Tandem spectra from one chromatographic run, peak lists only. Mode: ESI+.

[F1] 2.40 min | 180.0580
mz;Intensity
95.9831;104
110.0316;235
110.0385;689
110.0475;104
121.0906;193
133.0514;116
135.0319;1000
137.0811;120
146.0981;306
147.1011;145
163.0681;268
164.0723;213
178.0728;150
180.0572;114

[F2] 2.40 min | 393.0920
mz;Intensity
92.0623;42
98.1068;75
115.0445;46
164.0999;59
170.1081;47
209.1429;67
226.1355;43
226.1422;105
229.0686;81
244.1495;410
244.1602;1000
262.0804;62
358.1867;56
376.1878;57

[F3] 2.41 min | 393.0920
mz;Intensity
79.0598;80
120.0861;97
128.0702;80
130.0542;83
184.9182;106
219.0564;100
226.1493;163
227.0998;78
229.0641;89
244.1536;1000
268.1280;87
307.6881;87
376.1880;170
376.2019;234

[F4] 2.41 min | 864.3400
mz;Intensity
258.1357;56
258.1454;57
276.1383;71
276.1491;175
391.0278;69
438.2112;80
494.0473;50
533.0715;57
585.5294;57
633.0623;192
653.2673;90
747.2271;61
847.3429;92
864.3428;1000

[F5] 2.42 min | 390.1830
mz;Intensity
98.1013;70
108.0859;260
110.0576;68
160.0845;74
177.1109;63
192.1131;85
226.1450;469
231.0235;114
244.1556;1000
244.1704;185
303.0220;85
303.0548;68
367.0394;70
373.2024;79

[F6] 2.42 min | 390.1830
mz;Intensity
85.0256;109
86.0356;96
129.0543;65
144.0621;96
162.0784;65
174.1556;63
188.1303;98
198.1508;75
226.1417;298
226.1517;141
229.1669;84
244.1560;1000
245.1640;174
257.0511;75

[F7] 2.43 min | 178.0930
mz;Intensity
79.0568;76
91.0538;89
91.0576;204
92.9706;108
105.0383;113
120.0831;415
121.0931;1000
122.0913;88
122.0986;74
134.0915;147
134.0990;185
144.0821;74
145.0900;234
160.1123;106

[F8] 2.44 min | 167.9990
mz;Intensity
67.9334;60
68.9908;133
78.0393;66
83.0101;60
84.9628;132
85.0337;60
98.0623;70
104.0518;86
109.0352;60
122.0257;1000
123.0266;94
124.0424;88
140.0516;100
151.0632;118

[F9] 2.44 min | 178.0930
mz;Intensity
79.0509;47
91.0571;50
96.9657;47
120.0828;89
121.0906;1000
122.0978;144
134.0933;195
134.1017;210
135.0940;54
136.0787;66
145.0905;107
150.0967;55
151.0657;94
178.0912;199

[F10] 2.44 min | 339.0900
mz;Intensity
130.0301;95
132.1137;78
147.0403;172
147.0481;98
148.0707;78
163.0438;104
174.0535;1000
175.0556;135
206.0833;123
208.0853;109
209.9958;93
230.1689;84
243.0476;117
252.0558;80

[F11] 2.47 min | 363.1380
mz;Intensity
132.0650;465
153.0636;210
167.0392;217
189.0394;360
213.1386;315
214.1417;854
230.1423;210
236.0657;270
243.1264;225
263.0052;217
277.6972;232
288.1063;262
294.0386;210
346.1809;1000

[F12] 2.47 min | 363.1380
mz;Intensity
152.0793;286
169.9586;248
185.0250;248
196.1088;217
200.1576;271
214.1451;1000
214.1541;239
216.1446;333
232.1610;340
282.1028;364
289.1469;240
305.1255;232
345.0295;224
346.2056;251

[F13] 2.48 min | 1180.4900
mz;Intensity
178.1212;595
244.1568;622
377.1413;567
531.2065;973
755.1546;486
839.2397;811
889.1381;729
988.6097;486
1004.6918;919
1040.2567;541
1078.2349;514
1090.2817;541
1116.8237;729
1121.0770;1000

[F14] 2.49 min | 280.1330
mz;Intensity
72.0466;163
73.0504;157
147.0445;100
152.9121;126
162.0475;126
163.0318;131
163.0835;191
176.1049;137
178.0108;123
194.1653;128
201.0441;256
201.0558;205
202.0484;1000
202.0566;534

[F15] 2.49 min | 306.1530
mz;Intensity
99.0426;297
129.0343;146
130.0706;88
138.1235;99
144.9670;92
147.0372;88
147.0465;137
156.1389;83
174.0572;1000
186.0520;97
187.9376;86
215.0990;81
289.1208;137
290.1471;95

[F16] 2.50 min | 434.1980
mz;Intensity
154.0884;333
158.0507;214
172.0927;369
172.1024;1000
173.1102;133
226.1511;75
226.1603;293
258.9375;77
263.1631;384
272.1592;88
284.1840;72
304.0480;93
398.1897;120
403.1190;104

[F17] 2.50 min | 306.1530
mz;Intensity
99.0492;302
100.1110;187
147.0468;430
162.0555;143
169.1380;170
174.0518;543
174.0611;1000
184.0811;108
186.0579;249
243.1140;146
248.0956;132
261.1370;184
271.1636;126
289.1315;129

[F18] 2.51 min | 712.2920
mz;Intensity
178.1192;169
226.1404;205
244.1501;695
262.1621;673
262.1747;520
263.1708;138
263.1878;116
370.1907;98
406.2081;289
550.2425;111
694.2969;1000
694.3353;163
695.2849;103
695.3133;146

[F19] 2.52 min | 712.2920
mz;Intensity
178.1196;74
178.1307;155
208.1400;154
226.1457;122
244.1553;948
245.1718;130
262.1684;838
326.0902;158
407.2097;74
418.0780;72
449.8408;72
645.0960;110
694.2974;1000
695.3005;378

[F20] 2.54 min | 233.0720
mz;Intensity
91.0579;122
97.0808;103
98.0990;131
99.0093;1000
100.0150;87
107.0698;122
113.0271;162
119.0672;87
131.0792;150
145.0911;225
152.0681;165
152.0804;172
157.0511;90
192.1535;94

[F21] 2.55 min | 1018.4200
mz;Intensity
166.1184;328
226.1387;298
244.1684;313
262.1659;284
302.8777;358
391.1079;298
651.5649;298
805.1518;358
805.9568;1000
932.3505;448
971.4121;433
975.1498;284
1001.4091;522
1011.3912;298

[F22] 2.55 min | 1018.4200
mz;Intensity
249.1096;769
474.7841;808
494.1611;1000
552.9642;884
588.1803;769
671.0151;922
679.1445;884
687.7266;846
725.2620;808
775.0581;769
875.6997;769
922.0613;922
999.1338;808
1012.9868;808

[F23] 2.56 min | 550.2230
mz;Intensity
111.0473;176
136.0765;80
174.0869;117
177.0806;86
192.0691;74
244.1573;1000
245.1528;117
340.1375;86
347.1844;139
370.1796;86
388.1977;108
406.2136;102
431.0986;74
463.7219;83

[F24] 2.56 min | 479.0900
mz;Intensity
122.0760;55
125.0669;135
226.1512;93
228.0709;63
229.0673;63
231.0285;105
242.0606;59
251.0493;1000
251.0692;129
252.0606;78
254.1115;55
260.0434;70
330.9918;74
365.1245;68

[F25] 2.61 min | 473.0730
mz;Intensity
169.0928;218
189.1030;79
229.0690;76
267.0172;1000
267.0314;210
268.0298;112
311.9692;79
331.9512;79
333.1460;119
343.0717;76
365.0191;297
409.0551;116
441.0602;248
441.0738;376

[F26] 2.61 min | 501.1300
mz;Intensity
129.1065;75
147.0782;83
197.1105;151
219.0324;182
251.1271;120
268.9477;148
285.1364;91
295.0728;998
295.0841;1000
365.1593;91
375.6762;94
442.2114;109
457.2054;88
471.2472;135

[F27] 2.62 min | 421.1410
mz;Intensity
98.9739;593
181.1231;759
206.0030;482
213.1280;870
216.1656;482
224.0622;537
239.1308;556
242.0768;574
249.0106;556
258.1421;500
316.0696;1000
335.0105;518
361.1749;518
404.1516;574

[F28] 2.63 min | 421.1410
mz;Intensity
122.1013;843
217.1591;547
223.0602;578
229.0656;797
238.0457;531
244.1519;688
246.9650;609
261.1394;688
276.0104;609
331.2116;547
363.1060;656
363.1605;1000
404.1397;765
404.1847;737

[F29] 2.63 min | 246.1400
mz;Intensity
72.0449;27
83.0858;31
99.0448;320
128.0711;122
146.0823;152
228.1597;1000
229.1624;57
229.1771;21

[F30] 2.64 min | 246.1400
mz;Intensity
72.0456;29
83.0863;43
99.0444;272
112.1127;23
128.0719;121
146.0826;163
228.1598;1000
229.1648;94

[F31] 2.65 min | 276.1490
mz;Intensity
81.0387;174
96.0441;327
96.0506;192
99.0438;183
108.0433;431
113.0622;264
117.0544;185
127.0388;234
128.0807;181
144.0734;207
158.9878;460
194.1065;311
226.1512;304
258.1708;1000

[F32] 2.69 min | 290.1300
mz;Intensity
83.0854;25
96.0447;317
111.0443;932
112.0473;46
126.0570;34
128.0713;726
129.0737;28
172.0611;1000
173.0652;46
190.0719;82
254.1398;407
255.1396;21
272.1505;880
273.1544;77

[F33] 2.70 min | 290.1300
mz;Intensity
83.0858;39
96.0446;335
111.0443;925
112.0476;31
126.0563;46
128.0710;705
129.0740;34
172.0604;1000
173.0627;35
190.0723;75
254.1393;411
255.1455;41
272.1495;788
273.1551;97

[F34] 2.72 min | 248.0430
mz;Intensity
94.0038;120
94.0086;206
110.9732;156
114.0227;125
115.0056;450
121.0735;120
123.0207;1000
123.0742;201
144.9857;318
154.9718;156
155.0350;112
168.0693;146
186.9929;303
202.1381;174

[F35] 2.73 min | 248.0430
mz;Intensity
88.0809;53
110.9775;103
114.0173;64
115.0075;133
116.0131;55
121.0735;52
123.0204;1000
142.9980;81
144.9792;57
149.0228;94
154.9657;79
166.0834;51
168.9800;93
186.9964;76

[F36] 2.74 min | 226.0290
mz;Intensity
93.0125;136
93.9907;193
96.0826;113
96.9972;202
98.0022;180
113.0224;126
114.0122;155
115.0073;189
115.0139;134
123.0216;1000
144.9828;366
149.0221;129
168.9873;122
186.9920;560

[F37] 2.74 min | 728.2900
mz;Intensity
214.1394;103
214.1492;333
232.1557;204
232.1666;144
505.1035;107
534.5974;75
568.2321;112
638.1916;62
692.1254;71
708.5930;55
710.2704;224
710.2946;1000
711.2969;616
728.2843;260

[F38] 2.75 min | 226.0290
mz;Intensity
79.9932;155
81.0697;108
93.9895;97
93.9983;133
96.0847;85
96.9928;120
110.9749;143
113.0286;91
115.0074;431
123.0214;1000
144.9806;282
149.0238;233
186.9927;477
187.0020;235

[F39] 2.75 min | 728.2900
mz;Intensity
214.1437;136
232.1525;134
232.1640;62
255.0551;77
262.1778;149
344.0713;36
364.1983;67
431.9275;40
535.2011;152
564.0425;34
564.8177;73
596.5735;52
710.2920;1000
711.2994;352

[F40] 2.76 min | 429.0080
mz;Intensity
108.0461;140
132.9806;126
134.1276;252
146.1017;96
149.0218;112
159.0115;88
162.9592;143
204.9655;1000
217.0034;143
260.9900;112
263.0069;189
287.0677;181
327.8523;222
411.1097;93

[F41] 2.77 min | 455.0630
mz;Intensity
110.9772;90
154.9591;73
154.9658;156
187.0235;208
187.0348;116
213.0081;1000
214.0177;70
231.0116;191
231.0201;153
231.0296;155
249.0474;136
289.0595;275
289.0754;121
438.0938;60

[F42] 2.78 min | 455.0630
mz;Intensity
110.9747;97
115.0078;80
115.0170;93
154.9649;324
154.9714;90
187.0265;208
187.0352;248
191.0634;79
213.0084;1000
231.0151;436
231.0296;178
249.0268;51
289.0611;292
289.0733;151

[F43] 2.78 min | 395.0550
mz;Intensity
82.0718;168
109.0175;193
127.0267;475
143.0264;190
145.0139;888
153.0536;203
164.0984;187
169.0353;209
185.9805;218
229.0507;199
230.0690;196
293.0308;1000
315.0378;193
378.1044;224

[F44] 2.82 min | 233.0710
mz;Intensity
71.0134;81
81.0046;29
99.0086;1000
106.0647;119
132.0820;89
133.0835;21
134.0527;37
134.0609;187
152.0744;57
157.0549;45
165.0146;21
175.1056;21
188.1070;24
215.1342;31

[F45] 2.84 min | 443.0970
mz;Intensity
145.0142;35
145.0224;66
177.1658;31
189.0450;115
189.0525;72
231.1023;34
233.0695;361
234.0759;29
273.0986;30
277.0972;1000
278.0953;43
278.1093;54
278.9944;39
397.1194;25

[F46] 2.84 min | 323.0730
mz;Intensity
115.0902;109
140.9935;109
145.0172;494
149.1079;103
150.0926;90
178.9580;98
188.1165;109
189.0445;1000
201.1064;101
233.0685;605
233.0808;354
243.1090;103
277.0946;101
277.1038;108

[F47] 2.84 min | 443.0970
mz;Intensity
84.0818;34
145.0167;61
160.0460;40
174.1505;35
189.0421;147
191.9758;36
233.0706;330
234.0793;45
235.0381;25
277.0976;1000
278.0994;68
312.8780;32
398.1859;35
426.0931;47

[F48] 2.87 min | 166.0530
mz;Intensity
79.0546;79
79.0591;91
84.9609;1000
91.0549;117
92.0535;143
93.0349;88
120.0783;120
121.0715;93
124.0426;100
135.0336;146
136.0678;84
136.0739;96
148.1188;67
152.0646;136

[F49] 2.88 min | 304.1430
mz;Intensity
97.0312;126
105.0370;192
126.0576;1000
127.0598;113
144.0725;134
162.0810;107
174.0881;118
174.1517;118
176.1064;136
208.1349;541
247.2011;241
261.1216;118
268.1546;346
286.1679;306

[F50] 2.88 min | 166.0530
mz;Intensity
84.9601;1000
84.9668;188
91.0542;66
92.0255;64
93.0336;80
103.0480;76
103.0544;98
110.0827;82
121.0789;64
121.0883;66
121.9797;80
140.0608;64
150.0926;134
152.0609;89

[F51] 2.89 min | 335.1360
mz;Intensity
107.0893;190
113.0665;202
128.0744;466
128.9870;181
134.0598;185
179.0699;190
202.0147;181
208.0759;211
218.0479;253
236.0504;413
236.0928;194
253.0862;274
254.0707;1000
267.0493;198

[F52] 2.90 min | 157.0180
mz;Intensity
89.0454;80
91.0533;125
91.0611;286
92.0239;80
93.0348;67
99.0102;248
111.0455;105
115.0529;939
128.0637;92
131.0694;69
140.0485;92
142.0662;246
143.0740;1000
149.0269;78

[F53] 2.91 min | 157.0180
mz;Intensity
53.0030;77
91.0551;132
99.0086;300
111.0432;103
111.0538;107
115.0524;438
115.0585;553
116.0588;57
117.0550;131
128.0575;88
130.0632;61
142.0668;111
142.0742;52
143.0760;1000

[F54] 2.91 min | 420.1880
mz;Intensity
100.0435;183
100.1144;177
127.0387;635
178.1246;1000
208.1376;234
226.1451;800
227.1552;252
228.1557;269
240.1829;250
244.1592;196
258.1726;196
305.0738;193
360.0975;193
402.2182;183

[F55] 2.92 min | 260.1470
mz;Intensity
82.0621;123
85.0641;121
97.0675;119
109.0858;110
114.0953;178
122.9772;217
125.1057;194
129.0748;135
134.9752;114
150.9688;489
159.0908;112
178.9668;1000
242.1750;375
243.1476;143

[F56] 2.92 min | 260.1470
mz;Intensity
100.0766;108
114.0985;157
132.9778;253
134.9710;118
136.0770;287
136.9405;118
150.9690;155
150.9817;214
152.1106;143
154.0112;214
178.9637;1000
178.9743;293
180.0741;122
242.1742;301

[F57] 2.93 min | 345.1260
mz;Intensity
109.0738;616
115.9556;500
116.1083;475
130.0524;475
130.9760;500
139.0393;564
157.9978;526
171.0336;475
188.1069;603
208.9444;513
216.1080;603
286.1805;1000
328.1696;507
345.1292;518

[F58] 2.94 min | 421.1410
mz;Intensity
130.0551;932
158.1338;853
174.1493;902
192.1604;441
196.0800;363
197.0840;363
280.1643;471
308.1086;402
321.1135;1000
332.1097;628
363.1721;667
364.1639;755
376.1693;569
404.1760;373

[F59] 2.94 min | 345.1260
mz;Intensity
83.0879;1000
115.9639;825
118.0632;860
125.0986;719
130.9824;684
149.0656;719
162.0029;825
185.0781;808
186.1153;860
191.1199;649
198.1541;983
217.0820;702
221.0554;772
242.7929;737

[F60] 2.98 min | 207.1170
mz;Intensity
84.9589;1000
84.9634;348
104.9591;67
105.0755;50
106.0662;57
108.0446;241
117.0750;67
119.0505;67
120.9584;63
126.0665;71
137.0883;58
145.1003;67
162.1309;51
190.1189;59

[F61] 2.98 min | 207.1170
mz;Intensity
84.9600;1000
95.0545;53
108.0426;422
108.0514;133
109.0685;43
125.0801;52
138.9729;47
146.1100;57
148.0741;68
148.1109;110
162.1223;61
165.0874;47
176.0857;51
207.1207;51

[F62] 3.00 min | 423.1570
mz;Intensity
127.0396;553
138.0967;482
157.0554;500
178.1310;768
196.8743;482
233.0699;553
250.1123;571
293.1640;464
300.1170;1000
312.1600;625
324.1279;768
328.1799;678
336.0914;571
361.1722;500

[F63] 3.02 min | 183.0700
mz;Intensity
56.9440;134
81.0610;92
91.0589;101
93.0752;214
95.0928;98
97.0173;128
97.0674;116
97.9707;1000
100.9349;289
108.0570;116
110.0272;104
123.0443;146
124.8978;226
156.0873;179

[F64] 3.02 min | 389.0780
mz;Intensity
130.0694;46
136.0775;50
137.0600;45
196.0730;45
215.0533;1000
216.0563;56
216.0645;65
226.1442;45
227.1118;73
273.1000;277
285.0535;83
285.0711;46
331.0720;67
389.0823;50

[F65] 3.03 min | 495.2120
mz;Intensity
267.0435;270
292.1820;191
315.1651;355
347.1298;171
349.1812;270
379.1693;230
395.1635;257
401.1036;211
420.1020;217
433.1909;184
451.0949;322
459.1307;211
477.2189;1000
478.2336;237

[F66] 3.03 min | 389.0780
mz;Intensity
146.1148;48
150.9871;37
174.0368;45
197.0434;108
215.0525;1000
218.0480;59
273.0977;675
274.0975;45
285.0623;254
285.0766;39
285.1689;57
290.0768;45
299.1150;70
313.0596;64

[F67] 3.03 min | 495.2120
mz;Intensity
112.1122;419
194.0349;355
195.0396;483
226.1386;369
235.0343;320
276.0986;256
281.1754;249
333.2150;298
392.1718;270
394.1465;320
451.2373;327
477.2231;804
477.2404;1000
478.2303;455

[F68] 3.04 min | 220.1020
mz;Intensity
92.0477;90
94.0622;31
94.0689;44
96.9667;28
120.0520;95
123.0692;50
138.0553;1000
139.0538;74
143.0714;32
148.1161;51
160.1122;215
161.1147;52
174.1242;43
191.1059;37

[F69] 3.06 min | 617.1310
mz;Intensity
150.1111;125
182.9996;72
265.1301;117
379.1602;72
395.1107;72
398.9996;120
433.1316;117
436.1807;203
486.0409;114
497.1033;143
527.1004;81
599.1373;1000
600.1404;167
604.2416;120

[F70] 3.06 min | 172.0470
mz;Intensity
70.0296;468
71.9283;731
71.9333;775
72.9421;1000
89.9455;884
94.0335;610
112.9550;857
115.0502;480
115.0594;675
117.0544;584
127.0565;688
128.0546;620
144.0803;532
145.0814;597

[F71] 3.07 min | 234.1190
mz;Intensity
106.0637;117
107.0736;137
152.0653;308
152.0735;1000
152.1116;135
153.0703;160
154.0769;122
156.0844;184
159.0765;154
159.1043;190
159.1104;410
162.0927;130
188.1410;182
201.1277;149

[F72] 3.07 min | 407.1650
mz;Intensity
117.0710;380
130.1572;1000
136.0826;367
174.0987;519
193.0502;329
233.0145;418
320.0828;481
320.0922;575
327.1613;342
345.0769;443
346.2080;342
366.1457;532
367.0001;380
389.1595;734

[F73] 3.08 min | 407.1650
mz;Intensity
130.1578;1000
158.0676;487
173.0821;446
224.1767;878
254.0740;892
255.1028;662
260.0491;460
273.0488;608
280.1619;960
281.1526;676
283.0641;527
293.8533;460
325.9387;473
361.1550;744

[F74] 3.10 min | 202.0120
mz;Intensity
65.0386;23
131.0601;277
158.0720;24
175.0328;1000
176.0390;104

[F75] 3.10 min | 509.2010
mz;Intensity
120.0684;276
144.1084;322
241.0676;356
281.7917;299
307.1763;310
317.0889;287
394.9804;276
405.1674;276
411.2497;1000
413.1688;276
422.2306;287
451.0945;689
464.1896;402
468.0153;333

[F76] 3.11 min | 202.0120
mz;Intensity
131.0596;216
131.0663;75
132.0640;22
158.0734;34
175.0325;1000
176.0312;24
176.0413;56

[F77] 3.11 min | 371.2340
mz;Intensity
72.0831;151
99.0454;118
112.1092;112
114.0920;1000
127.0695;127
182.1542;139
206.1181;257
210.1519;615
213.1937;157
227.1772;541
228.1669;154
299.1797;157
327.1603;145
355.1289;180

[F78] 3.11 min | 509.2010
mz;Intensity
222.0653;429
268.0302;429
317.0938;662
326.2212;628
342.1674;551
353.1501;919
361.0769;521
377.1010;459
379.1074;505
383.2480;521
395.1564;689
422.1456;720
424.2554;766
509.1942;1000

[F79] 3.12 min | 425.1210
mz;Intensity
137.0210;515
154.0895;782
197.9523;491
205.9686;527
210.9778;491
214.1357;491
269.0823;709
296.1068;1000
300.1702;854
307.0832;709
343.1688;763
401.1721;636
408.1723;927
420.1092;527

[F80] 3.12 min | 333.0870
mz;Intensity
94.0687;95
109.1027;108
144.1120;154
169.1295;92
193.1706;143
215.0329;119
216.0699;106
216.0847;106
233.0693;92
274.1085;100
275.1100;1000
275.1193;291
287.1159;100
316.1586;203

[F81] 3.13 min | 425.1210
mz;Intensity
140.0636;524
140.0892;629
192.1440;352
208.1517;305
228.1174;362
280.9655;352
301.1687;467
307.0977;343
319.1120;372
351.2042;1000
366.1950;476
382.2323;343
390.2036;381
408.1824;333

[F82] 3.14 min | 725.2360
mz;Intensity
112.0867;628
169.1256;715
222.1533;715
252.1650;686
328.1932;628
447.1431;657
460.0798;686
520.1465;914
613.2560;771
625.9900;1000
656.1621;715
684.7587;600
691.1940;771
692.0881;743

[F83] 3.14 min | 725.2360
mz;Intensity
145.0491;1000
164.1546;615
401.0912;641
429.4755;564
435.1505;718
447.0935;564
460.6533;615
552.1070;641
567.0322;513
572.0603;667
604.4967;590
648.2775;615
658.0436;513
679.1272;539

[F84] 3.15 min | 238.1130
mz;Intensity
77.0380;55
105.0699;129
118.0628;70
118.0696;51
119.0720;152
120.0808;1000
133.1012;462
137.0838;177
145.0881;72
159.1015;99
159.1127;57
174.1292;334
220.1257;75
220.1374;157

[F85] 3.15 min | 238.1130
mz;Intensity
79.0536;84
105.0718;262
118.0660;100
119.0725;295
120.0806;1000
133.1009;479
137.0826;181
145.0890;117
158.0987;82
159.1000;79
159.1088;80
174.1271;282
174.1353;116
220.1353;163

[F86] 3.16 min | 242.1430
mz;Intensity
58.0719;129
81.0730;175
83.0829;161
84.0833;124
88.0384;135
108.0835;124
112.1148;1000
122.0573;166
124.1128;493
125.0678;121
125.1066;206
128.1170;106
210.1640;148
226.1482;113

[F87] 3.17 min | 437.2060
mz;Intensity
97.9968;286
110.0783;340
140.9919;259
180.1326;320
209.0733;245
228.1429;306
280.1617;1000
281.1464;462
281.1753;286
292.1601;673
294.1958;265
309.1940;315
391.1933;585
437.2026;982

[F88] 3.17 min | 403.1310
mz;Intensity
153.0572;567
219.1454;821
224.0971;1000
227.1264;582
240.1411;746
246.1183;582
257.1058;671
276.0141;910
285.1388;656
293.1588;612
306.1490;582
330.1303;537
333.0800;985
385.1919;627

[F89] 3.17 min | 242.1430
mz;Intensity
83.0835;82
83.0888;226
83.0941;78
96.0820;234
112.1135;1000
115.0581;121
122.0623;77
124.1063;100
124.1124;86
124.1193;67
128.0724;104
150.0567;101
184.1159;79
189.1130;70

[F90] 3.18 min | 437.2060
mz;Intensity
120.0709;389
157.0881;380
259.1823;380
280.1666;513
281.1704;453
292.1653;442
293.0593;1000
349.6552;486
349.9150;407
391.2091;365
402.1010;495
419.1807;424
419.2666;372
420.2155;557

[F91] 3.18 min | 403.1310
mz;Intensity
72.0890;508
146.1204;462
154.0947;462
170.1285;862
173.0821;523
174.0746;462
192.1615;600
216.1086;600
232.0686;539
233.0876;1000
322.1006;985
335.1072;523
375.1641;554
386.1796;569

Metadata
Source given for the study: cover crops
Preparation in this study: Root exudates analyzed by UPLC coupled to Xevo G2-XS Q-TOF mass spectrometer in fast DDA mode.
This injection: material: root exudate
Dataset: CoverCrop RootExudates LCMS/MS DDA
